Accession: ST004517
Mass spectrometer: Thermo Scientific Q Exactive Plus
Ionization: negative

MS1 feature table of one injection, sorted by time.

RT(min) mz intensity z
0.16 88.988 7.4e5 -
0.17 96.960 1.0e5 -
0.18 89.025 1.3e6 -
0.24 89.025 1.3e6 -
0.29 91.004 1.6e5 -
0.34 129.056 1.3e5 -
0.38 88.988 6.1e5 -
0.42 88.988 6.7e5 -
0.47 131.071 1.4e5 -
0.50 88.988 6.2e5 -
0.52 88.988 6.3e5 -
0.53 131.071 1.4e5 -
0.59 88.988 5.9e5 -
0.60 117.019 1.7e5 -
0.62 88.988 6.6e5 -
0.62 209.949 5.8e5 1
0.62 306.940 3.9e5 -
0.62 192.959 3.9e5 -
0.62 91.004 1.4e5 -
0.62 304.909 1.3e5 -
0.62 275.906 1.1e5 -
0.62 308.937 1.0e5 -
0.64 282.157 1.5e5 -
0.64 329.893 1.4e5 -
0.64 331.891 1.0e5 -
0.65 500.920 1.3e6 -
0.65 312.903 8.4e5 1
0.65 502.918 8.2e5 1
0.65 501.921 7.4e5 -
0.65 472.925 4.4e5 1
0.65 426.884 3.5e5 1
0.65 131.985 2.9e5 -
0.65 614.900 2.8e5 -
0.65 616.899 2.6e5 -
0.65 156.930 2.6e5 1
0.65 430.879 2.4e5 1
0.65 615.902 1.9e5 -
0.65 586.906 1.9e5 -
0.65 587.907 1.5e5 -
0.65 110.943 1.5e5 -
0.65 102.989 1.5e5 -
0.65 145.942 1.3e5 -
0.65 417.893 1.3e5 -
0.65 403.930 1.2e5 1
0.65 514.866 1.1e5 1
0.65 512.869 1.1e5 -
0.66 402.917 1.1e6 1
0.66 175.969 8.8e5 1
0.66 244.964 6.8e5 1
0.66 516.898 4.9e5 -
0.66 303.912 4.9e5 -
0.66 154.933 4.6e5 -
0.66 284.908 4.3e5 1
0.66 316.899 4.2e5 -
0.66 198.923 3.9e5 -
0.66 276.954 2.7e5 -
0.66 200.920 2.4e5 -
0.66 189.932 2.3e5 -
0.66 518.895 2.1e5 -
0.66 146.961 1.9e5 -
0.66 202.919 1.8e5 -
0.66 418.892 1.4e5 -
0.66 358.945 1.3e5 -
0.66 532.874 1.0e5 -
0.68 259.142 8.0e5 -
0.68 939.369 5.5e5 -
0.68 916.364 2.5e5 -
0.68 263.997 1.6e5 -
0.68 823.800 1.4e5 2
0.69 387.153 1.2e6 -
0.69 307.152 1.2e6 -
0.69 232.131 1.0e6 -
0.69 246.146 7.8e5 -
0.69 255.110 6.5e5 -
0.69 317.147 4.6e5 -
0.69 374.169 4.4e5 -
0.69 937.377 3.6e5 -
0.69 239.115 3.5e5 -
0.69 283.105 2.9e5 -
0.69 242.115 1.6e5 -
0.69 273.111 1.5e5 -
0.70 129.976 4.5e5 -
0.70 296.123 3.0e5 -
0.70 893.856 2.7e5 -
0.71 402.886 1.6e5 -
0.73 196.947 7.1e5 -
0.73 386.940 5.5e5 -
0.73 717.005 4.5e5 -
0.73 350.095 3.3e5 -
0.74 1035.368 5.5e5 -
0.74 284.126 3.7e5 -
0.74 239.017 2.7e5 -
0.75 260.126 1.2e6 -
0.75 218.078 9.4e5 -
0.75 334.126 9.0e5 -
0.75 191.067 7.4e5 -
0.75 161.057 7.3e5 -
0.75 303.120 5.2e5 -
0.75 286.068 2.7e5 -
0.77 228.063 1.3e6 -
0.77 273.121 9.1e5 -
0.77 355.089 8.0e5 -
0.77 154.928 6.9e5 -
0.77 501.194 6.2e5 -
0.77 127.051 5.9e5 -
0.77 114.020 5.4e5 -
0.77 461.152 5.2e5 -
0.77 317.055 4.6e5 -
0.77 269.089 3.5e5 -
0.78 155.002 1.2e6 -
0.78 244.023 1.2e6 -
0.78 599.094 1.1e6 -
0.78 206.002 9.3e5 -
0.78 374.132 9.2e5 -
0.78 333.105 8.5e5 -
0.78 467.117 8.1e5 -
0.78 664.231 7.9e5 -
0.78 693.221 7.0e5 -
0.78 371.083 6.9e5 -
0.78 303.095 6.5e5 -
0.78 276.084 6.4e5 -
0.78 545.184 6.1e5 -
0.78 926.363 5.2e5 -
0.78 459.089 4.9e5 -
0.78 755.232 4.5e5 -
0.78 168.028 4.3e5 -
0.78 356.128 4.2e5 -
0.78 1025.336 4.1e5 -
0.78 602.205 2.8e5 -
0.79 219.099 1.3e6 -
0.79 245.044 1.3e6 -
0.79 431.105 1.2e6 -
0.79 565.163 1.1e6 -
0.79 189.088 1.1e6 -
0.79 327.094 1.1e6 -
0.79 861.323 1.1e6 -
0.79 535.152 9.9e5 -
0.79 87.008 9.6e5 -
0.79 859.307 8.3e5 -
0.79 231.013 8.1e5 -
0.79 349.091 7.9e5 -
0.79 881.307 7.5e5 -
0.79 593.157 7.3e5 -
0.79 369.068 7.1e5 -
0.79 897.286 6.7e5 -
0.79 97.439 6.5e5 -
0.79 181.072 6.0e5 -
0.79 353.996 4.9e5 -
0.79 389.119 4.7e5 -
0.79 445.073 4.4e5 -
0.79 385.136 4.2e5 -
0.79 672.197 3.8e5 -
0.79 764.279 3.5e5 -
0.79 707.236 3.5e5 -
0.79 216.099 3.0e5 -
0.79 608.127 2.6e5 -
0.80 521.172 1.2e6 -
0.80 386.130 1.1e6 -
0.80 592.174 1.0e6 -
0.80 297.083 1.0e6 -
0.80 185.022 9.8e5 -
0.80 974.359 9.7e5 1
0.80 304.079 8.1e5 -
0.80 130.062 7.9e5 -
0.80 200.056 7.6e5 -
0.80 131.035 7.4e5 -
0.80 98.025 6.7e5 -
0.80 289.069 6.4e5 -
0.80 351.998 6.1e5 -
0.80 416.141 5.2e5 -
0.82 618.188 1.2e6 -
0.82 300.040 1.0e6 -
0.82 529.189 8.8e5 -
0.82 728.211 8.7e5 -
0.82 310.078 8.3e5 -
0.82 1017.319 7.9e5 -
0.82 315.094 7.4e5 -
0.82 320.016 6.8e5 -
0.82 472.131 6.3e5 -
0.82 299.099 6.3e5 -
0.82 480.114 6.3e5 -
0.82 472.095 5.8e5 -
0.82 325.125 5.4e5 -
0.82 320.110 4.1e5 -
0.82 359.120 3.4e5 -
0.82 113.036 3.4e5 -
0.82 683.225 2.8e5 -
0.82 562.199 2.5e5 -
0.83 105.019 1.2e6 -
0.83 202.036 1.2e6 -
0.83 220.083 1.0e6 -
0.83 96.046 9.2e5 -
0.83 815.256 8.0e5 -
0.83 442.120 7.8e5 -
0.83 477.147 6.7e5 -
0.83 491.127 6.2e5 -
0.83 317.065 5.3e5 -
0.83 331.126 5.3e5 -
0.83 606.190 3.7e5 -
0.83 519.157 3.4e5 -
